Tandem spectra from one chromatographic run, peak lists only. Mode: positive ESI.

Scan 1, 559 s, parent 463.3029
MAJOR, above 50% of base peak	463.302
MODERATE, 15-50%	257.043; 267.272; 316.999; 367.191; 436.750
MINOR, below 15%	301.949; 426.757; 431.272; 436.778; 437.283; 437.802; 443.260; 449.237

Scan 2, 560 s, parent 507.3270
MAJOR, above 50% of base peak	507.330
MINOR, below 15%	97.101; 170.891; 190.978; 211.069; 214.857; 272.081; 280.817; 385.184; 441.003; 447.191; 453.258; 467.183; 474.189

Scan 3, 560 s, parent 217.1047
MAJOR, above 50% of base peak	217.103
MINOR, below 15%	91.058; 91.946; 100.994; 116.985; 151.938; 158.012; 158.916; 159.017; 192.979; 194.984; 200.106; 211.993; 215.101

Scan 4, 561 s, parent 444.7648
MAJOR, above 50% of base peak	184.076; 383.170; 442.385
MODERATE, 15-50%	155.991; 166.982; 175.015; 207.035; 229.042; 249.917; 271.095; 335.352; 351.937; 373.908; 381.144

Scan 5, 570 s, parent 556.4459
MAJOR, above 50% of base peak	556.441
MODERATE, 15-50%	539.415
MINOR, below 15%	89.057; 133.085; 177.115; 181.079; 221.136; 360.784; 400.976; 410.043; 436.769; 506.336; 518.926; 540.413

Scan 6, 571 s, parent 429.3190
MAJOR, above 50% of base peak	429.318
MODERATE, 15-50%	311.296
MINOR, below 15%	140.988; 153.139; 184.072; 189.017; 210.848; 236.932; 277.083; 312.302; 316.736; 316.943; 390.833; 420.179

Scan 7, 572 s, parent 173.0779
MAJOR, above 50% of base peak	173.077
MINOR, below 15%	90.946; 117.976; 119.095; 130.059; 132.008; 140.883; 147.999; 149.955; 151.940; 156.112; 163.970

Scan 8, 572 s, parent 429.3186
MAJOR, above 50% of base peak	429.318
MODERATE, 15-50%	311.296
MINOR, below 15%	81.072; 85.959; 121.040; 127.033; 183.037; 206.156; 224.896; 305.022; 312.294; 327.213; 344.052; 381.262

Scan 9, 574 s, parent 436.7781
MAJOR, above 50% of base peak	367.194; 436.780
MODERATE, 15-50%	368.199
MINOR, below 15%	125.002; 136.930; 164.019; 184.076; 201.899; 202.059; 311.128; 366.842; 371.187; 395.759; 434.285

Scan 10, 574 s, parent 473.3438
MAJOR, above 50% of base peak	473.345
MODERATE, 15-50%	195.960
MINOR, below 15%	80.947; 137.101; 192.958; 204.095; 226.928; 258.095; 388.892; 403.184; 425.275; 455.225; 470.230; 471.306

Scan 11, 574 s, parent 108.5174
MAJOR, above 50% of base peak	98.513
MODERATE, 15-50%	87.005; 89.508; 91.525; 98.013; 98.481; 98.626
MINOR, below 15%	96.515; 97.511; 98.545; 99.793; 99.840

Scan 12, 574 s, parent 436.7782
MAJOR, above 50% of base peak	367.194
MODERATE, 15-50%	368.197; 436.781
MINOR, below 15%	86.096; 124.999; 181.026; 219.082; 219.116; 289.115; 341.234; 342.236; 369.202; 371.182; 434.293

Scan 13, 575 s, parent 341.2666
MAJOR, above 50% of base peak	341.268
MODERATE, 15-50%	87.043; 239.917; 300.887
MINOR, below 15%	85.065; 143.968; 163.081; 184.938; 200.912; 226.929; 240.239; 257.897; 274.973; 295.922

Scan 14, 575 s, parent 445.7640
MAJOR, above 50% of base peak	443.333
MODERATE, 15-50%	124.999; 152.996; 168.994; 205.025; 209.013; 237.038; 237.993; 271.110; 289.071; 358.128; 383.167; 384.163; 385.169

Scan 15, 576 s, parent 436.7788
MAJOR, above 50% of base peak	367.193; 436.777
MODERATE, 15-50%	368.202
MINOR, below 15%	86.097; 108.045; 124.999; 136.934; 163.017; 210.930; 359.254; 369.193; 372.193; 385.205; 421.375

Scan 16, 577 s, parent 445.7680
MAJOR, above 50% of base peak	184.072; 383.161; 443.333
MODERATE, 15-50%	86.097; 142.977; 167.000; 213.013; 349.345; 380.902; 382.167; 384.176; 387.176; 397.719; 425.755

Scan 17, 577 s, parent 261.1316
MAJOR, above 50% of base peak	261.132
MINOR, below 15%	122.098; 157.102; 163.088; 195.035; 201.056; 203.875; 207.965; 217.888; 228.859; 259.283

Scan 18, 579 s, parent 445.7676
MAJOR, above 50% of base peak	86.099; 131.001; 184.075; 189.007; 343.193; 382.176; 383.171; 385.177; 443.335; 445.766
MODERATE, 15-50%	140.992; 185.057; 190.999; 358.213

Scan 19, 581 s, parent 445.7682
MAJOR, above 50% of base peak	163.014; 383.163; 443.335
MODERATE, 15-50%	124.999; 153.837; 166.050; 181.030; 184.069; 204.990; 238.084; 245.012; 265.072; 385.162; 443.232

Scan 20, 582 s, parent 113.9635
MAJOR, above 50% of base peak	90.002; 113.962
MODERATE, 15-50%	74.938; 85.990; 90.940; 98.008; 102.008; 108.014
MINOR, below 15%	91.001

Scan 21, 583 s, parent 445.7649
MAJOR, above 50% of base peak	443.334
MODERATE, 15-50%	131.002; 152.975; 152.996; 163.015; 173.042; 189.004; 194.998; 202.997; 285.126; 383.171; 385.171
MINOR, below 15%	86.101; 215.020

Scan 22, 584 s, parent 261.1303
MAJOR, above 50% of base peak	261.129
MINOR, below 15%	132.961; 133.973; 159.011; 174.019; 202.952; 203.016; 208.047; 213.890; 219.007; 222.857; 234.897; 247.932

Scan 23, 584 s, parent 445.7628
MAJOR, above 50% of base peak	443.336
MODERATE, 15-50%	86.096; 124.999; 163.019; 172.173; 184.078; 367.195; 382.164; 383.168; 399.226
MINOR, below 15%	141.958; 181.931; 241.028; 268.972

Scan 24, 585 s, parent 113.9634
MAJOR, above 50% of base peak	89.999; 90.999; 111.015; 113.962
MODERATE, 15-50%	81.994; 95.026; 99.009; 102.008; 102.949; 103.009; 108.015; 110.019

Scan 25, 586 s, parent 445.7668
MAJOR, above 50% of base peak	443.332
MODERATE, 15-50%	86.097; 124.999; 152.996; 154.963; 184.076; 382.176; 383.165; 384.178; 385.169
MINOR, below 15%	181.027; 195.002; 218.057; 387.160

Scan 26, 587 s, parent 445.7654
MAJOR, above 50% of base peak	289.075; 443.333; 445.771
MODERATE, 15-50%	136.999; 175.188; 182.016; 191.045; 195.022; 211.018; 223.064; 303.089; 382.170; 383.164; 385.171

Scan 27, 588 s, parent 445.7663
MAJOR, above 50% of base peak	184.072; 443.332
MODERATE, 15-50%	152.988; 154.999; 164.990; 170.993; 181.021; 192.933; 200.025; 215.022; 231.017; 258.010; 336.093; 408.499

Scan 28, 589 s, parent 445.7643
MAJOR, above 50% of base peak	383.164; 443.304; 443.337
MODERATE, 15-50%	124.994; 152.983; 163.020; 184.073; 199.002; 203.029; 231.025; 257.032; 404.252; 411.909; 427.829

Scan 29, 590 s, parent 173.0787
MAJOR, above 50% of base peak	173.080
MODERATE, 15-50%	131.930
MINOR, below 15%	130.097; 133.929; 142.950; 149.944; 153.960

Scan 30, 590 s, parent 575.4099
MAJOR, above 50% of base peak	575.412
MINOR, below 15%	231.102; 243.124; 339.219; 341.122; 341.980; 367.194; 420.766; 436.772; 437.288; 506.359; 533.265; 572.461; 573.278

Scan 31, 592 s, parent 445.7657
MAJOR, above 50% of base peak	443.332
MINOR, below 15%	86.095; 124.999; 163.014; 184.076; 251.068; 253.045; 280.164; 382.189; 383.165; 384.176; 385.173; 387.166; 403.767

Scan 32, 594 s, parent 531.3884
MAJOR, above 50% of base peak	531.389
MODERATE, 15-50%	367.201
MINOR, below 15%	86.097; 213.085; 299.960; 367.927; 410.025; 418.042; 469.220; 489.724; 508.207; 508.759; 511.234; 523.623

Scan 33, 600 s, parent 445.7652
MAJOR, above 50% of base peak	443.335
MODERATE, 15-50%	125.000; 184.076
MINOR, below 15%	86.096; 166.065; 177.024; 181.026; 191.011; 251.029; 338.678; 383.171; 384.163; 385.185; 444.230

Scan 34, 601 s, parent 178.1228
MAJOR, above 50% of base peak	178.124
MODERATE, 15-50%	135.927
MINOR, below 15%	84.055; 91.054; 94.899; 107.049; 119.050; 151.988; 158.958

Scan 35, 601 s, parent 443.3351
MAJOR, above 50% of base peak	443.334
MINOR, below 15%	109.100; 179.001; 184.072; 191.007; 211.032; 238.043; 270.908; 344.978; 380.715; 382.193; 385.169; 387.163; 422.756

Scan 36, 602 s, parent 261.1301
MAJOR, above 50% of base peak	86.095; 98.971; 136.895; 139.986; 170.982; 176.987; 189.090; 189.867; 218.094; 220.811; 233.899; 237.886; 259.147

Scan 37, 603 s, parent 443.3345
MAJOR, above 50% of base peak	443.335
MINOR, below 15%	101.069; 124.999; 163.016; 168.994; 170.005; 176.997; 184.074; 230.999; 285.125; 316.033; 383.172; 385.161; 441.286

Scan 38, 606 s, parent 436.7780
MAJOR, above 50% of base peak	367.195; 436.776
MODERATE, 15-50%	368.195
MINOR, below 15%	86.097; 124.996; 155.046; 162.951; 179.039; 181.025; 184.075; 323.229; 367.900; 369.197; 404.782

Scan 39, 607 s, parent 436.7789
MAJOR, above 50% of base peak	367.195; 436.780
MODERATE, 15-50%	368.198
MINOR, below 15%	105.003; 135.116; 163.017; 191.025; 224.107; 284.823; 295.145; 369.067; 371.180; 385.784; 435.278

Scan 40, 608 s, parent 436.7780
MAJOR, above 50% of base peak	367.195; 436.782
MODERATE, 15-50%	368.202
MINOR, below 15%	86.095; 125.002; 163.017; 168.047; 184.074; 209.044; 225.023; 323.221; 369.195; 370.168; 385.203

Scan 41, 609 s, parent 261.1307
MAJOR, above 50% of base peak	261.132
MODERATE, 15-50%	214.912
MINOR, below 15%	202.870; 220.865; 234.057; 243.892

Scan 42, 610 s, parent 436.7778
MAJOR, above 50% of base peak	367.196
MODERATE, 15-50%	86.097; 368.200; 436.783
MINOR, below 15%	119.859; 163.038; 181.025; 184.075; 259.100; 361.284; 369.194; 371.173; 385.213; 387.262

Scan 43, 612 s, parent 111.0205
MAJOR, above 50% of base peak	88.005; 97.009
MODERATE, 15-50%	78.999; 89.006; 91.009; 98.004; 100.014; 109.020
MINOR, below 15%	82.997; 88.026; 90.005; 93.003; 97.979; 99.010

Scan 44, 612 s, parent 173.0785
MAJOR, above 50% of base peak	173.079
MINOR, below 15%	86.095; 99.005; 100.941; 130.061; 132.956; 133.934; 134.072; 149.933; 156.966

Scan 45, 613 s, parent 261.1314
MAJOR, above 50% of base peak	261.130
MINOR, below 15%	137.094; 147.953; 168.973; 184.886; 203.025; 212.095; 217.115; 220.000; 220.861; 242.957; 255.905

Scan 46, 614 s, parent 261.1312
MAJOR, above 50% of base peak	261.133
MINOR, below 15%	98.974; 177.060; 190.015; 191.982; 194.862; 194.982; 197.954; 203.965; 236.877; 238.889

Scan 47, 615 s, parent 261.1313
MAJOR, above 50% of base peak	261.129
MINOR, below 15%	169.085; 189.847; 218.109; 218.944; 219.066

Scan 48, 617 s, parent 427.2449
MAJOR, above 50% of base peak	427.250
MODERATE, 15-50%	425.283
MINOR, below 15%	136.915; 154.940; 195.075; 226.263; 268.229; 301.140; 347.202; 351.208; 371.236; 385.272; 425.354; 425.452

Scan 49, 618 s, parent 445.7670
MAJOR, above 50% of base peak	124.999; 184.075; 382.173; 383.162
MODERATE, 15-50%	112.120; 116.958; 179.010; 193.029; 211.027; 212.047; 225.044; 237.035; 341.186; 445.763

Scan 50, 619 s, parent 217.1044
MAJOR, above 50% of base peak	217.104
MINOR, below 15%	80.947; 98.987; 115.965; 117.959; 133.931; 135.007; 135.924; 140.995; 151.936; 176.005; 176.106; 200.194; 215.128

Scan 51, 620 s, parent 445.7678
MAJOR, above 50% of base peak	86.097; 116.069; 124.999; 136.936; 170.990; 184.042; 184.073; 188.999; 199.002; 224.960; 277.075; 383.160; 445.769
MODERATE, 15-50%	378.327

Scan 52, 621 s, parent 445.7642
MAJOR, above 50% of base peak	184.073
MODERATE, 15-50%	125.001; 191.012; 207.033; 311.294; 382.164
MINOR, below 15%	180.008; 189.010; 249.042; 252.070; 257.091; 273.054; 279.060; 383.139

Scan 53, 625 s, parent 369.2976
MAJOR, above 50% of base peak	369.298
MINOR, below 15%	82.077; 103.088; 162.138; 183.062; 184.072; 187.152; 235.084; 288.836; 313.133; 324.329; 362.758; 367.240; 367.342

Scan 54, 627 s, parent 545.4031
MAJOR, above 50% of base peak	545.402
MINOR, below 15%	93.069; 104.104; 180.890; 208.913; 213.171; 320.006; 367.193; 375.185; 412.005; 423.066; 480.737; 502.329; 527.743

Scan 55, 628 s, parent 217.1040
MAJOR, above 50% of base peak	217.102
MINOR, below 15%	96.134; 115.965; 118.087; 126.973; 150.959; 151.945; 176.950; 186.223; 191.960

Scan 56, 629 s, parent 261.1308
MAJOR, above 50% of base peak	261.132
MODERATE, 15-50%	173.101
MINOR, below 15%	135.001; 174.101; 190.054; 203.079; 219.123; 220.104

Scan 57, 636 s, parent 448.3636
MAJOR, above 50% of base peak	86.097; 184.075; 448.360
MODERATE, 15-50%	150.980; 163.016; 170.997; 184.986; 186.991; 191.009; 199.011; 217.034; 241.071; 316.301; 387.156

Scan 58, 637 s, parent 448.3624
MAJOR, above 50% of base peak	184.073
MODERATE, 15-50%	163.014; 169.015; 190.993; 197.010; 218.997; 229.032; 231.025; 261.045; 385.169; 411.238; 445.763; 448.364
MINOR, below 15%	289.040

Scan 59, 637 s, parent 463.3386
MAJOR, above 50% of base peak	171.138
MINOR, below 15%	155.112; 171.104; 172.130; 174.910; 224.106; 237.928; 312.930; 367.197; 384.916; 402.797; 403.300; 426.258; 436.771

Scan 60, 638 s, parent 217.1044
MAJOR, above 50% of base peak	217.104
MINOR, below 15%	115.958; 118.066; 133.921; 133.960; 134.888; 135.925; 174.957; 175.039; 194.093

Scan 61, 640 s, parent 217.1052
MAJOR, above 50% of base peak	217.106
MODERATE, 15-50%	133.930
MINOR, below 15%	169.952; 173.968; 174.079; 174.956; 174.997; 182.940; 210.884

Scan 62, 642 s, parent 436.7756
MAJOR, above 50% of base peak	367.192; 436.779
MINOR, below 15%	86.100; 124.999; 152.870; 184.071; 277.103; 289.268; 350.193; 361.286; 369.206; 371.224; 389.743; 405.208

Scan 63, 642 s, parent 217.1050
MAJOR, above 50% of base peak	217.105
MINOR, below 15%	116.105; 116.975; 131.000; 131.925; 133.925; 161.027; 169.952; 174.952; 176.950

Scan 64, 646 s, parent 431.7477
MAJOR, above 50% of base peak	86.097; 140.986; 163.017; 184.073; 383.167; 385.157
MODERATE, 15-50%	205.051; 211.028; 217.026; 217.051; 283.284; 364.708; 382.157; 389.732

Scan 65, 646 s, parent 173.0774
MAJOR, above 50% of base peak	173.080
MINOR, below 15%	110.979; 113.945; 127.033; 133.930; 148.941; 158.937

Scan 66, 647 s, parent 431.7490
MAJOR, above 50% of base peak	124.998; 156.992; 167.001; 176.990; 181.028; 184.075; 189.008; 382.174; 385.176; 419.249
MODERATE, 15-50%	139.988; 155.002; 383.167; 386.150

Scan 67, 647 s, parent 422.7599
MAJOR, above 50% of base peak	367.194
MODERATE, 15-50%	368.193; 422.763
MINOR, below 15%	119.087; 147.116; 181.029; 183.036; 239.153; 268.282; 313.208; 351.421; 368.148; 369.199; 376.656

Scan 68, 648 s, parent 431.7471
MAJOR, above 50% of base peak	125.001; 166.061; 181.017; 184.074; 189.001; 211.026; 236.997; 247.029; 361.122; 369.125; 385.164
MODERATE, 15-50%	191.035; 221.014; 383.166

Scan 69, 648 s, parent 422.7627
MAJOR, above 50% of base peak	367.193
MODERATE, 15-50%	86.095; 368.206; 422.760
MINOR, below 15%	96.997; 99.043; 166.060; 184.070; 186.026; 331.213; 363.182; 367.134; 367.655; 371.187

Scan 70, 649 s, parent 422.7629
MAJOR, above 50% of base peak	367.194
MODERATE, 15-50%	163.015; 368.195; 422.764
MINOR, below 15%	86.095; 124.998; 184.076; 185.080; 224.202; 238.876; 251.083; 331.218; 367.149; 378.332

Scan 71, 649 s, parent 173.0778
MAJOR, above 50% of base peak	173.077
MINOR, below 15%	87.068; 89.904; 112.073; 128.109; 157.078

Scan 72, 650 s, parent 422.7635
MAJOR, above 50% of base peak	367.193
MODERATE, 15-50%	368.195; 422.760
MINOR, below 15%	119.015; 163.017; 170.030; 171.137; 172.143; 179.033; 189.124; 371.191; 385.197; 386.217; 419.257

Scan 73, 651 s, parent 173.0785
MAJOR, above 50% of base peak	173.080
MINOR, below 15%	117.937; 132.103; 140.146; 151.942

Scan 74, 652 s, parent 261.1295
MAJOR, above 50% of base peak	261.129
MINOR, below 15%	146.079; 189.096; 194.016; 204.098; 219.140; 220.142; 259.151

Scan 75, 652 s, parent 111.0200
MAJOR, above 50% of base peak	88.003; 97.010
MODERATE, 15-50%	78.999; 111.020
MINOR, below 15%	96.010; 96.987; 98.000

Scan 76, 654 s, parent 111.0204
MAJOR, above 50% of base peak	88.003; 97.010
MODERATE, 15-50%	78.999; 100.012; 109.017
MINOR, below 15%	78.000; 88.984; 89.002; 98.001; 111.021

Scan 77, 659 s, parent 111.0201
MAJOR, above 50% of base peak	79.000; 88.004; 97.009; 100.014
MODERATE, 15-50%	89.001; 98.001
MINOR, below 15%	84.011; 87.004; 91.007; 93.005; 100.095; 106.017; 108.997; 111.023

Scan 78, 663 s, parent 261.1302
MAJOR, above 50% of base peak	261.130
MINOR, below 15%	205.119; 218.129; 218.998; 220.857; 259.287

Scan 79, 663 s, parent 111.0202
MAJOR, above 50% of base peak	88.005
MODERATE, 15-50%	78.996; 97.997; 100.011; 106.016
MINOR, below 15%	83.996; 87.885; 93.003; 101.013; 109.024

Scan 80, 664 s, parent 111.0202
MAJOR, above 50% of base peak	88.005; 97.010
MODERATE, 15-50%	83.995; 99.003
MINOR, below 15%	78.997; 91.008; 98.006

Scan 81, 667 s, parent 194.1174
MAJOR, above 50% of base peak	135.042; 194.119
MINOR, below 15%	89.056; 90.064; 110.975; 112.951; 124.086; 151.968

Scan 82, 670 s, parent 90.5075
MAJOR, above 50% of base peak	88.003
MODERATE, 15-50%	79.000; 83.997; 88.117
MINOR, below 15%	89.001

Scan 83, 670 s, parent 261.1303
MAJOR, above 50% of base peak	261.130
MINOR, below 15%	97.065; 117.069; 131.002; 203.100; 218.108; 232.855

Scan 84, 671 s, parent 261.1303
MAJOR, above 50% of base peak	261.130
MINOR, below 15%	151.085; 151.142; 198.994; 214.179; 220.135; 259.168

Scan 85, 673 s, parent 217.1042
MAJOR, above 50% of base peak	217.107
MINOR, below 15%	119.067; 133.933; 151.946; 176.944; 198.183

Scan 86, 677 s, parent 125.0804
MAJOR, above 50% of base peak	125.081
MODERATE, 15-50%	116.972
MINOR, below 15%	83.060; 115.961

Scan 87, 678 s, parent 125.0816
MAJOR, above 50% of base peak	125.079
MODERATE, 15-50%	115.959; 116.970
MINOR, below 15%	78.033; 80.046; 84.042; 112.951

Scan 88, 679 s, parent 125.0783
MAJOR, above 50% of base peak	125.081
MODERATE, 15-50%	82.064; 106.959; 115.966; 116.975; 117.960

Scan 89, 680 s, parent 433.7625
MAJOR, above 50% of base peak	163.018; 184.071; 279.057; 358.174; 361.166
MODERATE, 15-50%	86.095; 152.996; 168.984; 198.999; 219.013; 236.989; 331.183; 338.680; 363.163

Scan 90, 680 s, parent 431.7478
MAJOR, above 50% of base peak	163.013; 174.992; 184.072; 189.008; 358.172
MODERATE, 15-50%	80.057; 142.996; 176.994; 181.009; 235.089; 339.180; 361.143; 361.166; 419.260

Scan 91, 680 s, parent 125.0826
MAJOR, above 50% of base peak	125.082
MODERATE, 15-50%	78.034; 84.044; 102.020; 115.965; 116.972
MINOR, below 15%	80.050; 112.949; 119.963

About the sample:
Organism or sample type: Mus musculus
MS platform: maXis
This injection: health: autism spectrum disorder model
Project: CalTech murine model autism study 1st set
